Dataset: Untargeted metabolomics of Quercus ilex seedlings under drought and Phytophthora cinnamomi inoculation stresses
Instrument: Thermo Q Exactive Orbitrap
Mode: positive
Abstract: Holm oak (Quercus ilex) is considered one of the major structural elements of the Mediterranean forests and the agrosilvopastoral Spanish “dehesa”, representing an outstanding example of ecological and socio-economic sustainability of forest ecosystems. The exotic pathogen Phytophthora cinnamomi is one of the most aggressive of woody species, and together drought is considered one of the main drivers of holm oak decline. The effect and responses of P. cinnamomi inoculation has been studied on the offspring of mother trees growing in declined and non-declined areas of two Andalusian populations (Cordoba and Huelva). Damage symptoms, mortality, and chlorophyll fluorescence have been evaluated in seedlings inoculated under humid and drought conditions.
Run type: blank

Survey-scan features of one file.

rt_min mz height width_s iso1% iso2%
11.80 186.0451 2.6e5 4 - -
11.80 139.9876 3.0e5 6 - -
11.80 238.9069 2.6e5 6 - -
11.81 130.9649 4.1e5 4 - -
11.81 298.2818 3.4e5 4 - -
11.81 328.1587 2.8e5 11 - -
11.81 106.9993 2.8e5 9 - -
11.81 98.9611 2.6e5 4 - -
11.81 114.0398 2.5e5 3 - -
11.81 227.9544 8.9e5 108 - -
11.81 228.9781 3.5e5 5 - -
11.81 231.0472 3.2e5 5 - -
11.81 330.9409 3.1e5 8 - -
11.81 269.1719 3.0e5 3 - -
11.81 379.2813 2.9e5 3 - -
11.81 199.0798 2.9e5 2 - -
11.82 116.9900 1.4e6 13 - -
11.82 140.9955 3.1e5 3 - -
11.82 316.8694 3.1e5 6 - -
11.82 724.7933 2.9e5 3 - -
11.82 281.2085 2.7e5 6 - -
11.82 202.9457 2.8e5 4 - -
11.83 128.0554 3.1e5 5 - -
11.83 770.8499 3.1e5 4 - -
11.83 200.9735 3.0e5 7 - -
11.83 212.1002 2.6e5 3 - -
11.83 149.0063 1.3e6 7 - -
11.83 155.0008 3.5e5 11 - -
11.83 480.8495 3.5e5 11 - -
11.83 301.1232 2.7e5 3 - -
11.83 192.1592 2.7e5 3 - -
11.84 116.9817 1.6e6 7 - -
11.84 149.0059 1.4e6 9 - -
11.84 609.5918 7.9e5 2 - -
11.84 447.2167 3.3e5 3 - -
11.85 479.2608 4.8e5 28 - -
11.85 379.2296 3.7e5 8 - -
11.85 241.1043 3.5e5 9 - -
11.85 271.1513 3.1e5 2 - -
11.85 116.9816 1.4e6 4 - -
11.85 198.9849 3.3e5 3 - -
11.85 150.1275 2.8e5 11 - -
11.86 130.0554 3.3e5 8 - -
11.86 124.0755 2.8e5 8 - -
11.86 397.2920 2.7e5 7 - -
11.86 295.1878 2.6e5 4 - -
11.86 102.0114 3.2e5 7 - -
11.87 273.1670 4.3e5 84 - -
11.87 128.1431 2.8e5 5 - -
11.87 241.0678 3.2e5 2 - -
11.87 305.3028 2.7e5 2 - -
11.87 301.1266 2.5e5 2 - -
11.88 167.9879 3.3e5 4 - -
11.88 216.0555 3.6e5 3 - -
11.88 202.9457 3.0e5 2 - -
11.88 217.0380 2.9e5 7 - -
11.88 174.0319 2.8e5 5 - -
11.88 177.9574 2.7e5 2 - -
11.89 346.8589 3.5e5 10 - -
11.89 71.9880 3.1e5 4 - -
11.89 96.0418 2.9e5 4 - -
11.89 331.2086 2.6e5 2 - -
11.89 306.8712 3.3e5 2 - -
11.89 631.4904 3.2e5 3 - -
11.89 297.2398 3.0e5 7 - -
11.90 409.3094 1.1e6 2 - -
11.90 237.1457 6.9e5 117 - -
11.90 489.2636 3.9e5 14 - -
11.90 385.2918 3.2e5 6 - -
11.90 201.0998 1.0e6 35 - -
11.90 328.1587 3.5e5 2 - -
11.90 379.2812 2.9e5 3 - -
11.90 172.0940 2.8e5 1 - -
11.90 228.9555 2.6e5 2 - -
11.90 548.8371 2.6e5 3 - -
11.91 106.9994 4.0e5 15 - -
11.91 520.8312 3.3e5 7 - -
11.91 149.0181 1.6e6 7 - -
11.91 83.0101 4.5e5 39 - -
11.91 334.9145 4.1e5 69 - -
11.91 374.8578 3.6e5 4 - -
11.91 480.8497 3.4e5 6 - -
11.91 140.9615 2.8e5 5 - -
11.92 116.9900 1.3e6 9 - -
11.92 549.4122 4.3e5 2 - -
11.92 341.2657 3.3e5 6 - -
11.92 770.8496 2.7e5 3 - -
11.92 246.9887 2.3e5 3 - -
11.92 229.0680 6.0e5 141 - -
11.92 150.0178 2.8e5 3 - -
11.92 223.1665 2.7e5 2 - -
11.92 98.9611 2.4e5 3 - -
11.93 223.0936 5.8e5 104 - -
11.93 124.9721 4.0e5 43 - -
11.93 231.0837 3.8e5 74 - -
11.93 412.8622 3.0e5 3 - -
11.93 197.0417 3.6e5 13 - -
11.93 205.0680 2.9e5 4 - -
11.93 249.1842 2.8e5 3 - -
11.94 233.1468 3.7e5 18 - -
